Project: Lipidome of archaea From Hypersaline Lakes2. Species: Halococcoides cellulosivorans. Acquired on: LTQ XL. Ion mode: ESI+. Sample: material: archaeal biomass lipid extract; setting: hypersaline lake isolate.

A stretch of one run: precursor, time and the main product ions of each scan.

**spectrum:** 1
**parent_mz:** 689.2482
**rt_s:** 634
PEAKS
mz:603.2664 ab:999;
mz:585.0102 ab:919;
mz:498.9673 ab:601;
mz:431.2572 ab:522;
mz:670.8763 ab:459;
mz:413.0161 ab:399;
mz:517.2724 ab:373;
mz:326.8000 ab:365;
mz:498.3585 ab:229;
mz:241.0579 ab:185;
mz:345.1419 ab:181;
mz:604.3306 ab:130;
mz:584.0988 ab:118;
mz:671.8369 ab:118;
mz:499.8471 ab:63;
mz:669.7525 ab:61;
mz:155.1199 ab:61;
mz:327.7111 ab:45;
mz:414.0508 ab:44;
mz:412.1327 ab:43;
mz:259.2942 ab:40;
mz:518.2966 ab:35;
mz:586.3883 ab:34;
mz:346.0867 ab:30;
mz:432.3527 ab:26;
mz:585.7811 ab:25
END

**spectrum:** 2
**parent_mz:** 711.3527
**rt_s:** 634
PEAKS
mz:625.3595 ab:999;
mz:453.2745 ab:713;
mz:539.3425 ab:609;
mz:367.2297 ab:345;
mz:626.3909 ab:299;
mz:540.2039 ab:187;
mz:454.3586 ab:163;
mz:692.4676 ab:141;
mz:709.6273 ab:128;
mz:627.5045 ab:70;
mz:368.3259 ab:69;
mz:693.6641 ab:65;
mz:281.1271 ab:45;
mz:695.2925 ab:36;
mz:691.5377 ab:35;
mz:541.3589 ab:35;
mz:455.3812 ab:35;
mz:673.6331 ab:29;
mz:665.4337 ab:28;
mz:709.0128 ab:27;
mz:500.9997 ab:26;
mz:369.3269 ab:24;
mz:649.4991 ab:23;
mz:694.4717 ab:22;
mz:651.2618 ab:21
END

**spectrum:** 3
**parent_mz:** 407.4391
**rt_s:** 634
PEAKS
mz:360.3368 ab:999;
mz:361.4054 ab:224;
mz:362.4328 ab:35
END

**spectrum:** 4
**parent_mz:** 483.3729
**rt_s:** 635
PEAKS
mz:465.4429 ab:999;
mz:466.4455 ab:286;
mz:337.2849 ab:118;
mz:283.2140 ab:113;
mz:467.3736 ab:108;
mz:464.4908 ab:88;
mz:423.2177 ab:85;
mz:481.2925 ab:78;
mz:338.2764 ab:45;
mz:447.1848 ab:40;
mz:463.4603 ab:36;
mz:315.1589 ab:34;
mz:421.2288 ab:25;
mz:383.8563 ab:25;
mz:425.2777 ab:24;
mz:424.4114 ab:24;
mz:413.4214 ab:21;
mz:373.4328 ab:20
END

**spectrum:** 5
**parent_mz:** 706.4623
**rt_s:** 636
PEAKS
mz:689.2136 ab:999;
mz:603.1627 ab:293;
mz:690.1945 ab:285;
mz:498.8249 ab:244;
mz:584.9629 ab:223;
mz:671.1260 ab:189;
mz:431.1113 ab:173;
mz:517.2301 ab:134;
mz:412.9065 ab:130;
mz:326.9956 ab:122;
mz:345.1768 ab:104;
mz:604.1997 ab:77;
mz:240.9460 ab:72;
mz:586.0630 ab:62;
mz:500.0246 ab:60;
mz:155.1373 ab:41;
mz:518.2200 ab:38;
mz:584.0930 ab:33;
mz:326.3349 ab:32;
mz:432.1736 ab:30;
mz:259.2319 ab:26;
mz:672.0811 ab:26;
mz:346.2728 ab:23;
mz:414.0236 ab:23;
mz:687.5028 ab:23;
mz:497.8596 ab:22
END

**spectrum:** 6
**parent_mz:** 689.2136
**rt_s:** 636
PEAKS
mz:603.1640 ab:999;
mz:585.1230 ab:731;
mz:498.8486 ab:729;
mz:671.0523 ab:505;
mz:517.2120 ab:485;
mz:431.1440 ab:433;
mz:412.9121 ab:406;
mz:326.7222 ab:335;
mz:345.2728 ab:271;
mz:584.3878 ab:270;
mz:241.0056 ab:214;
mz:498.1832 ab:196;
mz:670.3204 ab:105;
mz:586.0176 ab:72;
mz:604.2538 ab:67;
mz:155.0962 ab:63;
mz:537.3743 ab:53;
mz:412.1615 ab:53;
mz:500.0163 ab:41;
mz:259.2345 ab:31;
mz:669.4048 ab:30;
mz:583.2768 ab:25;
mz:678.6071 ab:22;
mz:518.1330 ab:22
END

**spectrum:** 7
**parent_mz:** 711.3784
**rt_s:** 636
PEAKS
mz:711.3879 ab:999;
mz:625.3331 ab:463;
mz:453.2313 ab:423;
mz:539.4088 ab:386;
mz:367.2393 ab:214;
mz:626.3724 ab:142;
mz:709.3510 ab:124;
mz:692.3154 ab:92;
mz:540.4595 ab:90;
mz:454.2841 ab:86;
mz:694.5674 ab:77;
mz:693.5943 ab:66;
mz:281.2282 ab:54;
mz:368.3778 ab:51;
mz:573.2833 ab:34;
mz:606.4468 ab:28;
mz:690.9510 ab:28;
mz:627.3997 ab:27;
mz:455.1830 ab:24;
mz:406.4187 ab:21;
mz:541.4418 ab:19;
mz:695.4401 ab:19;
mz:281.9742 ab:17;
mz:691.7032 ab:17;
mz:195.1668 ab:16;
mz:369.3956 ab:15;
mz:605.7326 ab:15;
mz:651.7354 ab:14;
mz:277.3288 ab:13;
mz:501.9865 ab:13;
mz:345.2852 ab:12;
mz:674.4526 ab:12;
mz:665.0362 ab:12;
mz:621.6088 ab:11;
mz:371.1370 ab:10;
mz:649.5306 ab:10
END

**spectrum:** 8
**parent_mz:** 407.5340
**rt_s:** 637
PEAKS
mz:360.3487 ab:999;
mz:361.4050 ab:236;
mz:362.4401 ab:34
END

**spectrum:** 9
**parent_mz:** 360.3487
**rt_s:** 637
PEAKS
mz:358.4516 ab:999
END

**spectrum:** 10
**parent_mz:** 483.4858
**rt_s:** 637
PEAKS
mz:465.3475 ab:999;
mz:337.2428 ab:297;
mz:466.5110 ab:239;
mz:423.2424 ab:183;
mz:283.2814 ab:118;
mz:481.4073 ab:110;
mz:463.3686 ab:80;
mz:421.2537 ab:74;
mz:338.3926 ab:44;
mz:424.5045 ab:30;
mz:339.3305 ab:28;
mz:199.1356 ab:27;
mz:312.3137 ab:27;
mz:425.3882 ab:20;
mz:315.2712 ab:20
END

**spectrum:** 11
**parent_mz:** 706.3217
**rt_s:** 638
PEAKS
mz:689.1810 ab:999;
mz:603.1868 ab:310;
mz:498.8946 ab:280;
mz:690.2675 ab:264;
mz:584.9903 ab:236;
mz:431.1985 ab:224;
mz:326.9050 ab:190;
mz:671.0004 ab:178;
mz:517.2698 ab:164;
mz:412.9608 ab:164;
mz:345.1305 ab:134;
mz:604.2003 ab:86;
mz:240.9620 ab:83;
mz:586.0094 ab:72;
mz:584.3722 ab:55;
mz:412.1187 ab:41;
mz:672.1028 ab:38;
mz:500.0255 ab:34;
mz:432.1814 ab:33;
mz:155.1070 ab:31;
mz:518.3484 ab:28;
mz:687.3145 ab:25;
mz:259.1236 ab:25;
mz:414.0023 ab:23
END

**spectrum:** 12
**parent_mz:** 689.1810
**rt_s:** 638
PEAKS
mz:603.1804 ab:999;
mz:584.8420 ab:940;
mz:670.9030 ab:707;
mz:498.9937 ab:537;
mz:517.2258 ab:484;
mz:431.1843 ab:480;
mz:412.8459 ab:389;
mz:345.1331 ab:331;
mz:498.3283 ab:285;
mz:327.0402 ab:228;
mz:241.0061 ab:196;
mz:669.6502 ab:110;
mz:586.0065 ab:101;
mz:604.1292 ab:87;
mz:671.6518 ab:73;
mz:155.1843 ab:70;
mz:411.9763 ab:67;
mz:499.8092 ab:64;
mz:326.1619 ab:61;
mz:259.1804 ab:57;
mz:537.5445 ab:39;
mz:518.4360 ab:38;
mz:583.0289 ab:25;
mz:328.0616 ab:25;
mz:432.2772 ab:23;
mz:538.3878 ab:22;
mz:411.0853 ab:22
END

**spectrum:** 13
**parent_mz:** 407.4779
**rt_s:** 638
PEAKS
mz:360.3401 ab:999;
mz:361.3591 ab:236;
mz:362.4243 ab:31
END

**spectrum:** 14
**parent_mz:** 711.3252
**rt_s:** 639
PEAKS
mz:625.2919 ab:999;
mz:453.1899 ab:733;
mz:539.3656 ab:669;
mz:367.1800 ab:307;
mz:709.5613 ab:298;
mz:626.3794 ab:228;
mz:691.8543 ab:159;
mz:454.2505 ab:106;
mz:540.2989 ab:100;
mz:281.2561 ab:89;
mz:368.2390 ab:80;
mz:694.4882 ab:76;
mz:693.7298 ab:75;
mz:692.8111 ab:42;
mz:651.5795 ab:40;
mz:509.5981 ab:32;
mz:627.4623 ab:32;
mz:591.4839 ab:31;
mz:455.4438 ab:30;
mz:663.6932 ab:30;
mz:369.4343 ab:29;
mz:674.1465 ab:26;
mz:573.3002 ab:26;
mz:675.3347 ab:25;
mz:664.8554 ab:25;
mz:606.3486 ab:25;
mz:677.4710 ab:24;
mz:657.4971 ab:23;
mz:615.4526 ab:22;
mz:319.1705 ab:22;
mz:499.3839 ab:20
END

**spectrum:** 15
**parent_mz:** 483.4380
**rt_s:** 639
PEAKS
mz:465.3549 ab:999;
mz:466.4348 ab:293;
mz:337.1327 ab:144;
mz:467.2975 ab:93;
mz:283.2984 ab:87;
mz:423.3023 ab:74;
mz:481.2351 ab:55;
mz:421.2835 ab:47;
mz:338.1929 ab:32;
mz:279.1912 ab:31;
mz:447.0183 ab:30;
mz:424.3054 ab:27;
mz:422.6570 ab:24;
mz:463.4991 ab:21
END

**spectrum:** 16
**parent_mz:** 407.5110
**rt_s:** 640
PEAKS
mz:360.3689 ab:999;
mz:361.3806 ab:262
END

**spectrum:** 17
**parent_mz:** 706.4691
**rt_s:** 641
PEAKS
mz:689.1305 ab:999;
mz:603.2073 ab:297;
mz:690.2623 ab:288;
mz:584.8976 ab:263;
mz:498.9895 ab:223;
mz:326.8598 ab:201;
mz:671.0319 ab:200;
mz:431.1366 ab:196;
mz:412.8153 ab:175;
mz:517.1878 ab:158;
mz:345.1483 ab:118;
mz:604.3262 ab:85;
mz:688.4781 ab:76;
mz:687.2868 ab:71;
mz:586.0519 ab:63;
mz:240.9821 ab:54;
mz:432.1518 ab:49;
mz:498.1544 ab:46;
mz:672.1373 ab:43;
mz:500.0331 ab:42;
mz:368.4140 ab:40;
mz:155.1744 ab:29;
mz:518.2881 ab:29;
mz:327.9543 ab:23;
mz:704.8900 ab:20;
mz:413.9565 ab:20
END

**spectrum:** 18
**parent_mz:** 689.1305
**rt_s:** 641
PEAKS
mz:603.2458 ab:999;
mz:584.8811 ab:870;
mz:498.9847 ab:788;
mz:517.2016 ab:548;
mz:670.9904 ab:513;
mz:431.1103 ab:376;
mz:345.3058 ab:272;
mz:670.1631 ab:202;
mz:326.6550 ab:196;
mz:412.9626 ab:185;
mz:498.3774 ab:182;
mz:240.9920 ab:165;
mz:412.2676 ab:162;
mz:604.3188 ab:125;
mz:671.6537 ab:106;
mz:327.3125 ab:87;
mz:583.7476 ab:85;
mz:537.3169 ab:67;
mz:585.7790 ab:64;
mz:497.5740 ab:49;
mz:518.1791 ab:35;
mz:411.4696 ab:34;
mz:155.1224 ab:32;
mz:259.1984 ab:32;
mz:653.3810 ab:30;
mz:538.4633 ab:29;
mz:432.1574 ab:27;
mz:414.1465 ab:26;
mz:482.7425 ab:25;
mz:598.6542 ab:25
END

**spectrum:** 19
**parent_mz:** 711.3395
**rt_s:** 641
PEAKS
mz:625.3438 ab:999;
mz:539.3689 ab:799;
mz:453.2206 ab:725;
mz:367.3745 ab:366;
mz:709.6010 ab:338;
mz:626.4034 ab:295;
mz:692.2277 ab:229;
mz:693.4762 ab:158;
mz:281.2348 ab:142;
mz:454.1481 ab:141;
mz:368.4566 ab:137;
mz:540.4036 ab:109;
mz:695.2082 ab:104;
mz:694.2966 ab:95;
mz:483.5649 ab:84;
mz:648.8928 ab:64;
mz:665.1866 ab:60;
mz:455.2827 ab:59;
mz:593.5601 ab:57;
mz:433.3604 ab:55;
mz:674.5234 ab:50;
mz:605.9070 ab:48;
mz:675.6819 ab:46;
mz:369.3110 ab:46;
mz:310.2551 ab:46;
mz:327.3720 ab:35;
mz:329.0200 ab:35;
mz:652.4606 ab:34;
mz:466.4348 ab:33;
mz:411.4084 ab:31;
mz:415.8266 ab:30;
mz:439.5027 ab:29;
mz:572.8959 ab:28;
mz:627.2819 ab:28;
mz:708.9561 ab:28;
mz:575.2381 ab:27
END

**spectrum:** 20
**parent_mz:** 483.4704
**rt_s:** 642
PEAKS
mz:465.4749 ab:999;
mz:466.4882 ab:317;
mz:337.1228 ab:241;
mz:423.2749 ab:137;
mz:467.3841 ab:113;
mz:481.3050 ab:112;
mz:283.2680 ab:110;
mz:464.4986 ab:101;
mz:463.4190 ab:46;
mz:338.2796 ab:43;
mz:421.2845 ab:41;
mz:384.4025 ab:31;
mz:424.4452 ab:29;
mz:447.6712 ab:25;
mz:422.4450 ab:23;
mz:385.4083 ab:22;
mz:227.2641 ab:20
END

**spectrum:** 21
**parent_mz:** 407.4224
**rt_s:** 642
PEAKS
mz:360.3849 ab:999;
mz:361.4112 ab:261
END

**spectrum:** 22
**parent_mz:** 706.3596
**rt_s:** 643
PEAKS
mz:689.2278 ab:999;
mz:603.2242 ab:292;
mz:690.2398 ab:276;
mz:498.9140 ab:241;
mz:671.0044 ab:223;
mz:431.2254 ab:223;
mz:585.0790 ab:207;
mz:688.5482 ab:135;
mz:326.9305 ab:132;
mz:517.1082 ab:131;
mz:345.1654 ab:110;
mz:413.1150 ab:107;
mz:604.3525 ab:102;
mz:412.4818 ab:95;
mz:687.4283 ab:89;
mz:586.0547 ab:67;
mz:672.0493 ab:61;
mz:584.3759 ab:49;
mz:500.0044 ab:47;
mz:241.0607 ab:47;
mz:497.9895 ab:44;
mz:155.1663 ab:39;
mz:432.2116 ab:39;
mz:259.1350 ab:38;
mz:518.1576 ab:32;
mz:328.1683 ab:24;
mz:414.1469 ab:22;
mz:326.2297 ab:20
END

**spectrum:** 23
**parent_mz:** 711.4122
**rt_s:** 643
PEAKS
mz:453.3104 ab:999;
mz:625.2290 ab:926;
mz:539.4114 ab:899;
mz:709.4908 ab:716;
mz:367.3498 ab:483;
mz:626.3595 ab:332;
mz:692.3636 ab:327;
mz:454.3216 ab:248;
mz:693.3080 ab:186;
mz:540.3109 ab:182;
mz:406.4460 ab:147;
mz:281.1992 ab:144;
mz:691.4279 ab:143;
mz:368.4182 ab:141;
mz:627.3126 ab:126;
mz:694.4785 ab:113;
mz:674.3967 ab:104;
mz:455.4085 ab:85;
mz:695.8033 ab:85;
mz:467.5715 ab:84;
mz:665.4171 ab:72;
mz:465.4951 ab:71;
mz:604.3985 ab:67;
mz:605.6769 ab:67;
mz:663.2845 ab:64;
mz:523.4633 ab:59;
mz:435.5339 ab:55;
mz:643.0026 ab:53;
mz:495.3935 ab:50;
mz:522.4853 ab:48;
mz:433.1093 ab:47;
mz:573.1182 ab:46;
mz:591.5892 ab:45;
mz:421.4196 ab:44;
mz:327.2234 ab:43;
mz:343.4221 ab:42
END

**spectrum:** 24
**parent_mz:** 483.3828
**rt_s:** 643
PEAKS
mz:465.4821 ab:999;
mz:466.3847 ab:249;
mz:337.2783 ab:205;
mz:423.2956 ab:196;
mz:481.3575 ab:150;
mz:467.4396 ab:146;
mz:421.2415 ab:129;
mz:283.2235 ab:85;
mz:464.3350 ab:85;
mz:463.3167 ab:67;
mz:338.3119 ab:49;
mz:447.2886 ab:34;
mz:355.4054 ab:34;
mz:315.3168 ab:31;
mz:422.2555 ab:25;
mz:425.3841 ab:24;
mz:424.3888 ab:23;
mz:353.3315 ab:23
END

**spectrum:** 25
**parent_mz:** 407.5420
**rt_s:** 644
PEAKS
mz:360.3797 ab:999;
mz:361.4069 ab:251;
mz:362.3590 ab:26
END

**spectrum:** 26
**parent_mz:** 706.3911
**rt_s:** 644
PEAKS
mz:689.1791 ab:999;
mz:690.2671 ab:303;
mz:603.2210 ab:285;
mz:585.0207 ab:243;
mz:498.8568 ab:219;
mz:412.9109 ab:208;
mz:671.0534 ab:171;
mz:431.0911 ab:160;
mz:517.2943 ab:156;
mz:345.2440 ab:134;
mz:687.2479 ab:124;
mz:327.0181 ab:97;
mz:604.2835 ab:87;
mz:586.1085 ab:68;
mz:671.9330 ab:61;
mz:499.9649 ab:58;
mz:241.0802 ab:58;
mz:584.2748 ab:50;
mz:326.3876 ab:44;
mz:432.1629 ab:34;
mz:155.1619 ab:32;
mz:670.2592 ab:27;
mz:259.1201 ab:24;
mz:406.3888 ab:24;
mz:414.0339 ab:24;
mz:518.3637 ab:23;
mz:411.8896 ab:23;
mz:704.4659 ab:22;
mz:497.9792 ab:20;
mz:669.3723 ab:20
END

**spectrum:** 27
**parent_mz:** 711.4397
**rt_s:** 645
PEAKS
mz:625.2296 ab:999;
mz:709.4437 ab:760;
mz:539.3137 ab:702;
mz:453.2901 ab:587;
mz:693.7567 ab:467;
mz:367.3023 ab:386;
mz:692.3871 ab:358;
mz:626.2978 ab:325;
mz:540.3634 ab:214;
mz:454.3178 ab:181;
mz:695.0335 ab:142;
mz:368.4411 ab:106;
mz:606.0819 ab:86;
mz:691.4022 ab:85;
mz:651.3506 ab:85;
mz:588.2291 ab:72;
mz:369.3630 ab:70;
mz:384.3040 ab:65;
mz:665.3388 ab:57;
mz:649.7774 ab:56;
mz:281.1930 ab:56;
mz:677.3744 ab:55;
mz:285.0426 ab:51;
mz:627.3863 ab:50;
mz:591.4748 ab:50;
mz:541.1954 ab:47;
mz:652.6161 ab:47;
mz:681.1052 ab:46;
mz:641.3445 ab:45;
mz:455.4711 ab:43;
mz:522.7549 ab:43;
mz:333.3558 ab:41;
mz:649.0158 ab:41;
mz:277.2344 ab:40;
mz:501.9088 ab:39;
mz:481.6913 ab:37
END

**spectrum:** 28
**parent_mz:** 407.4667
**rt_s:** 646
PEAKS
mz:361.4478 ab:999;
mz:405.3394 ab:63;
mz:389.2577 ab:29
END

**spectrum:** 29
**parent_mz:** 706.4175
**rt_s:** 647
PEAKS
mz:689.0938 ab:999;
mz:603.1940 ab:294;
mz:690.1639 ab:285;
mz:498.9629 ab:254;
mz:584.9701 ab:235;
mz:671.0101 ab:212;
mz:431.1371 ab:193;
mz:517.2479 ab:164;
mz:687.3378 ab:136;
mz:345.2049 ab:133;
mz:412.7802 ab:122;
mz:327.0262 ab:102;
mz:585.9426 ab:89;
mz:604.2863 ab:76;
mz:672.2552 ab:75;
mz:240.8963 ab:71;
mz:584.3066 ab:69;
mz:500.1703 ab:57;
mz:368.4097 ab:52;
mz:669.4970 ab:39;
mz:432.2008 ab:35;
mz:497.9015 ab:32;
mz:406.4154 ab:31;
mz:518.2869 ab:31;
mz:686.5854 ab:28;
mz:327.9553 ab:27;
mz:259.0716 ab:23;
mz:704.8201 ab:22
END

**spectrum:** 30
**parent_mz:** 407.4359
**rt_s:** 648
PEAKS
mz:360.3575 ab:999;
mz:361.4098 ab:260;
mz:362.4257 ab:37
END
